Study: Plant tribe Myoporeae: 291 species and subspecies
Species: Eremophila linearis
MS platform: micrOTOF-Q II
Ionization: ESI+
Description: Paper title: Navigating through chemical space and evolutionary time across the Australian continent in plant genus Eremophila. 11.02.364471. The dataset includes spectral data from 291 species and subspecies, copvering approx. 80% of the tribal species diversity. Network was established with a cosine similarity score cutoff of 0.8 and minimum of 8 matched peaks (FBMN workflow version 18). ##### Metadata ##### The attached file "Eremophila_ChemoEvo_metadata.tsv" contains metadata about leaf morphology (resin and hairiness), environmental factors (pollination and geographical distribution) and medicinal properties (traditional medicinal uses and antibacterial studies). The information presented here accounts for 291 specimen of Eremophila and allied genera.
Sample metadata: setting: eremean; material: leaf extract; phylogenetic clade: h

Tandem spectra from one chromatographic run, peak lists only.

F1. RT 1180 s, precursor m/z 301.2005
strong (>30%): 159.079 177.091
medium (5-30%): 69.070 131.086 137.059 151.073 163.074 171.077 173.094 175.075 178.096 185.096 189.092 191.105 199.110 203.106 213.125 217.123 227.147 229.121 230.129 231.137 241.159 245.152 259.168
weak (<5%): 83.085 145.099 157.062 160.084 171.113 205.121 216.110 218.121 219.136 233.150 258.159

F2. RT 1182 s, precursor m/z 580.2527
strong (>30%): 151.074 249.146
medium (5-30%): 83.049 115.087 139.135 147.039 152.081 177.088 183.070 231.136 245.152 248.220 272.073 285.210 295.236 347.200
weak (<5%): 213.131

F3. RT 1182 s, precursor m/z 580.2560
strong (>30%): 151.074
medium (5-30%): 152.078 231.143 249.147
weak (<5%): 83.050 133.061 183.045 250.158

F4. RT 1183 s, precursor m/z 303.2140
strong (>30%): 159.081 177.091
medium (5-30%): 69.069 81.072 93.064 95.088 107.087 119.082 129.067 131.084 137.061 145.099 160.084 161.129 163.072 171.077 173.093 178.092 185.097 189.087 191.110 192.115 199.112 203.103 213.121 214.133 217.118 227.142 229.124 231.128 231.163 233.152 245.152 246.156 259.169 301.217

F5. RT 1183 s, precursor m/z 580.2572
strong (>30%): 151.074
medium (5-30%): 152.078 249.146
weak (<5%): 83.046 231.138

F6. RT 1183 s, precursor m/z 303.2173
strong (>30%): 177.090 191.104
medium (5-30%): 69.068 81.072 93.070 95.083 105.068 107.083 109.104 117.070 119.086 131.087 137.055 145.101 151.073 159.082 160.084 161.128 163.074 173.096 174.101 178.092 185.094 189.089 199.116 201.140 213.118 217.121 218.123 229.113 231.141 245.157 246.150 257.233 259.169 301.214

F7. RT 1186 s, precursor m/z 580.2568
strong (>30%): 151.074
medium (5-30%): 152.077 249.147
weak (<5%): 83.048 231.136 250.150

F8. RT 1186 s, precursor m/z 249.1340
strong (>30%): 83.049
medium (5-30%): 81.038 84.052 105.070 109.065 133.062 151.074
weak (<5%): 121.040 152.081

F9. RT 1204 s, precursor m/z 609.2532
strong (>30%): 149.110 191.093 253.116 270.992 283.210 515.328 591.253 592.256

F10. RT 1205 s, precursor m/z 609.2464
strong (>30%): 131.045 447.132 591.263 592.284

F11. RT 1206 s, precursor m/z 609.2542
strong (>30%): 181.108 277.188 521.213 550.212 563.319 591.263 606.887

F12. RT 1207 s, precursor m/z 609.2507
strong (>30%): 609.259
medium (5-30%): 297.190 531.226 592.252
weak (<5%): 81.080 564.295 591.229

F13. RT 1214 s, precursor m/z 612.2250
strong (>30%): 151.074
medium (5-30%): 147.123 152.075 193.084 249.143 250.150
weak (<5%): 119.084 131.094 133.098 153.077 194.115 229.120 242.242 259.194 259.244 285.190 335.324 336.259 348.322

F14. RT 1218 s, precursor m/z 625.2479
strong (>30%): 95.087 151.072 475.935 521.288 538.236 539.264 565.252 566.235 607.262 608.249

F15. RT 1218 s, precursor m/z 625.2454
strong (>30%): 69.070 157.077 538.241 565.250 566.242 581.295 607.253

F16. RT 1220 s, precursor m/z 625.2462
strong (>30%): 292.217 538.243 538.311 565.234 607.269

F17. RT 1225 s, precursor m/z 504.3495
strong (>30%): 83.048
medium (5-30%): 93.073 107.084 121.102 151.081 205.194 247.128 248.138 277.198
weak (<5%): 153.133

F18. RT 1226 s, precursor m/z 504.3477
strong (>30%): 83.049
medium (5-30%): 84.050 95.087 109.100 121.102 133.100 181.118 205.195 247.132
weak (<5%): 81.069 99.076 111.115 135.131 139.076 149.133 181.163 193.087 265.139 396.267

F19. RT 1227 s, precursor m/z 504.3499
strong (>30%): 83.048
medium (5-30%): 81.070 84.051 95.087 109.098 121.099 149.133 167.066 181.127 247.135
weak (<5%): 178.101 205.189 328.156

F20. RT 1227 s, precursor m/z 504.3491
strong (>30%): 83.048
medium (5-30%): 109.102 121.102 149.130 167.066 205.197 247.126
weak (<5%): 81.067 84.052 95.083 107.085 123.114 165.105 248.118 335.231 357.280 488.390

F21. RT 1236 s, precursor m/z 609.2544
strong (>30%): 181.160 313.184 536.803 591.263 592.255 607.285

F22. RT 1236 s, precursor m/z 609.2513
strong (>30%): 591.253
medium (5-30%): 141.090 151.080 225.195 299.205 325.197 531.209 550.349 559.259 560.237 592.258 593.281

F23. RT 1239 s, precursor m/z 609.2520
strong (>30%): 591.259 592.262
medium (5-30%): 531.236 550.265 559.225 577.230 593.250
weak (<5%): 532.236

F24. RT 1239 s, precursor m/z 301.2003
strong (>30%): 159.080 177.091 191.111
medium (5-30%): 69.069 81.070 95.083 131.085 137.061 145.102 151.074 155.027 160.079 163.074 165.092 171.154 173.096 174.102 177.190 178.095 185.095 185.122 187.100 189.085 199.109 200.112 201.095 203.105 205.123 213.123 216.118 218.125 225.170 231.133 245.156 258.168 259.165

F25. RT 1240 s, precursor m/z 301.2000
strong (>30%): 159.078 177.089
medium (5-30%): 69.068 81.070 91.052 105.075 109.098 123.117 131.087 137.059 141.081 143.079 145.105 151.073 163.074 171.105 172.082 173.094 178.098 189.090 191.100 198.093 199.107 199.139 203.107 205.149 213.124 217.117 229.121 231.138 232.148 244.148 245.150 259.161
weak (<5%): 204.098 227.152

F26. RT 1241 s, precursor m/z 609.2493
strong (>30%): 591.254 592.259
medium (5-30%): 502.297 531.239 550.279 559.237
weak (<5%): 83.048 532.261

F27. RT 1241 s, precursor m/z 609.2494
strong (>30%): 591.254 592.259
medium (5-30%): 521.308 531.234 532.220 550.230 559.227 559.311 560.228 593.254
weak (<5%): 197.034 578.254

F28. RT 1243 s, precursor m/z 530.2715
strong (>30%): 151.074 167.051
medium (5-30%): 152.079 168.054 169.051 249.153 265.124 397.184 415.219
weak (<5%): 83.049 121.066 147.074 149.091 161.130 243.102 247.171 416.187

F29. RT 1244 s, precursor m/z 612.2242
strong (>30%): 151.076 610.268
medium (5-30%): 152.080 249.175 592.268
weak (<5%): 101.102 133.066 151.141 178.091 249.147 261.137 301.217 332.169 363.141 532.225 593.275 610.414

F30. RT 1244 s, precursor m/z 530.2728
strong (>30%): 151.074 167.051
medium (5-30%): 152.081 168.056 249.150 265.123
weak (<5%): 83.049 169.048 397.189 415.187

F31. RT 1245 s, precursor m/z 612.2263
strong (>30%): 151.075
medium (5-30%): 152.078 249.144 610.279
weak (<5%): 592.277

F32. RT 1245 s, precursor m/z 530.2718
strong (>30%): 151.074 167.051
medium (5-30%): 152.076 168.053 249.149 265.122 415.190
weak (<5%): 83.049 149.097 231.137 284.157 416.171 513.411

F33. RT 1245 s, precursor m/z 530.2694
strong (>30%): 151.076 167.051
medium (5-30%): 152.085 168.052 249.148 265.122
weak (<5%): 81.071 415.192

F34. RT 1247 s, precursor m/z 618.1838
strong (>30%): 119.081 149.138 151.076 201.126 227.054 271.142 335.304 343.259 351.215 369.044 369.119

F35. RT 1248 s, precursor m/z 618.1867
strong (>30%): 133.067 151.069 271.130 271.165

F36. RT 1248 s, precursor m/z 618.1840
strong (>30%): 151.073 152.079 177.101 245.154 271.131 272.152 301.200

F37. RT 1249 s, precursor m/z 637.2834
strong (>30%): 581.251 582.248
medium (5-30%): 81.064 177.094 199.101 215.174 288.198 393.078 394.980 407.354 525.193 581.406

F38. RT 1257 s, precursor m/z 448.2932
strong (>30%): 177.090 301.211
medium (5-30%): 111.111 121.102 123.123 163.081 175.106 178.092 191.103 192.106 213.121 227.144 231.133 233.112 245.152 259.170 259.216 283.212 357.238 413.279

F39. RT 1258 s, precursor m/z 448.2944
strong (>30%): 177.089
medium (5-30%): 135.125 163.072 164.112 178.089 189.123 191.105 215.141 227.147 231.136 233.119 234.113 245.146 247.148 283.208 301.213 357.236 358.241 413.266 415.074
weak (<5%): 109.100 135.100 232.130 245.212 302.217 414.273

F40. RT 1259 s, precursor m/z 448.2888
strong (>30%): 177.090
medium (5-30%): 83.088 123.117 178.091 191.108 205.133 213.130 227.141 233.111 259.175 283.202 284.216 301.222 357.236 413.258
weak (<5%): 69.077 81.068 137.059 163.079 177.169 187.133 215.140 234.119 245.153 302.229 358.283
